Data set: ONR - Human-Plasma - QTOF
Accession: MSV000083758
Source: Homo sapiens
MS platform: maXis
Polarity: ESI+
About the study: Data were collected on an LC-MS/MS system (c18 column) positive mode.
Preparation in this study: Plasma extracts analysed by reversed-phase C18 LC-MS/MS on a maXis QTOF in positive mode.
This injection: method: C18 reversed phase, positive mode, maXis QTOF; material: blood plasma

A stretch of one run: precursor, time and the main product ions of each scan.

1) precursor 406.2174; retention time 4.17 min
STRONG (above 10% of base peak):
215.0607 223.0964 224.1212 246.1868 349.1270 381.1922 403.2064 406.2198

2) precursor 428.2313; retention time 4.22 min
STRONG (above 10% of base peak):
425.2172 428.2302
WEAK (below 10%):
89.0607 133.0873 251.0835 381.2025

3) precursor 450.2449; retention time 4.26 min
STRONG (above 10% of base peak):
450.2438
WEAK (below 10%):
89.0624 133.0854 144.0758 233.0708 425.7239 447.2369 447.7411 448.2336

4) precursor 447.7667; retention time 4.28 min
STRONG (above 10% of base peak):
89.0596 233.0732 304.1900

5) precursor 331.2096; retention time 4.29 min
STRONG (above 10% of base peak):
255.1134 331.2092
WEAK (below 10%):
210.0936 211.0944 227.0810 227.1177 228.0912 237.1015 239.0790 240.0939 241.0970 243.1580 256.1169 266.0829 268.0831 283.1079 301.1188 329.1929

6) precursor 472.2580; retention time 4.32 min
STRONG (above 10% of base peak):
472.2566
WEAK (below 10%):
80.9489 89.0596 133.0876 144.0773 178.1147 218.0961 237.8640 290.2139 452.2641 469.2508 469.7486 470.2480

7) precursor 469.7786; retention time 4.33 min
STRONG (above 10% of base peak):
467.1392

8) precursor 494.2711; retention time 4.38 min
STRONG (above 10% of base peak):
491.1614 492.1631 494.2709
WEAK (below 10%):
256.0940 332.2206 333.0653 333.2238 347.9696 350.2336 367.0380 385.0512 417.2101 453.1906 455.1873 464.2683 491.2571 491.7696 492.2929

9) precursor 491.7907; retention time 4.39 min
STRONG (above 10% of base peak):
489.1635 490.1663
WEAK (below 10%):
333.0611 453.1854 454.1878 455.1798

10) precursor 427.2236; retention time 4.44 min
STRONG (above 10% of base peak):
135.0827 424.2713 427.2232
WEAK (below 10%):
259.1425 260.2004 261.2015 278.2104 341.2378

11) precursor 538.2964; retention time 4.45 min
STRONG (above 10% of base peak):
538.2950
WEAK (below 10%):
89.0594 133.0860 135.0803 162.0222 166.0917 173.0955 177.1127 535.2861 535.7883 536.2842

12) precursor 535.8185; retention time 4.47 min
STRONG (above 10% of base peak):
133.0850 137.0587 166.0885 171.1117

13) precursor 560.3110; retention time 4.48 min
STRONG (above 10% of base peak):
560.3095
WEAK (below 10%):
133.0868 144.0774 177.1153 199.0202 221.1380 387.2125 557.2936 557.7944

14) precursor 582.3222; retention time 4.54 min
STRONG (above 10% of base peak):
582.3222 582.8218
WEAK (below 10%):
581.3157 581.3478

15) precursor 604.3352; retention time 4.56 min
STRONG (above 10% of base peak):
604.3339
WEAK (below 10%):
89.0618 133.0874 144.0773 177.1115 601.3230 601.8251

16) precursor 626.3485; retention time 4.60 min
STRONG (above 10% of base peak):
541.0079 623.0317 624.0302 626.3491
WEAK (below 10%):
477.9892 478.9927 540.0088 542.0121 558.0187 559.0222 622.0292

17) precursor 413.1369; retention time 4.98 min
STRONG (above 10% of base peak):
142.9380 213.1637 253.1938
WEAK (below 10%):
144.9313 145.1023 157.1000 159.1154 171.1167 185.1374 197.1314 214.1675 225.1663 254.1986 271.2070 272.2050

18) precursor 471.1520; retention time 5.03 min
STRONG (above 10% of base peak):
471.1534
WEAK (below 10%):
123.1188 135.0028 435.1772 437.1787

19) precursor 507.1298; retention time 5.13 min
STRONG (above 10% of base peak):
507.1284
WEAK (below 10%):
363.1489 435.1708 471.1538 472.1538 473.1503

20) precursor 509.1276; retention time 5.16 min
STRONG (above 10% of base peak):
507.1284 509.1268
WEAK (below 10%):
471.1518 473.1508 506.2323 506.3231

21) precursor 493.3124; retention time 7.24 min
STRONG (above 10% of base peak):
493.3129
WEAK (below 10%):
155.0668 381.1950

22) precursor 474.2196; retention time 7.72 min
STRONG (above 10% of base peak):
140.0374
WEAK (below 10%):
142.0316 307.1878

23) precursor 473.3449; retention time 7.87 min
STRONG (above 10% of base peak):
473.3428
WEAK (below 10%):
343.2169 373.2267 470.3166

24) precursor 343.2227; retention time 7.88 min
STRONG (above 10% of base peak):
341.2662 343.2228
WEAK (below 10%):
109.1050

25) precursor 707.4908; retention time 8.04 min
STRONG (above 10% of base peak):
707.4937
WEAK (below 10%):
305.0944 425.2927

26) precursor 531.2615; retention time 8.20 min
STRONG (above 10% of base peak):
531.2612
WEAK (below 10%):
137.0584 303.1784 361.2330 375.1738 529.3522

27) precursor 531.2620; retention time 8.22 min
STRONG (above 10% of base peak):
531.2623
WEAK (below 10%):
95.0861 121.0632 123.0409 211.0947 231.1030 235.1293 237.1103 255.1205 361.2291 362.2389 375.1695 431.2332 529.3475

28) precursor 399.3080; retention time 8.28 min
STRONG (above 10% of base peak):
311.2950 312.2973 399.3092
WEAK (below 10%):
95.0868 115.9623 283.2748 313.3033

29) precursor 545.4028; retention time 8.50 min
STRONG (above 10% of base peak):
545.4019
WEAK (below 10%):
283.2580 503.1460 507.2962

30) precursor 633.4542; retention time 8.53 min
STRONG (above 10% of base peak):
343.2236 345.2389 633.4525
WEAK (below 10%):
109.1029 344.2223 631.4597
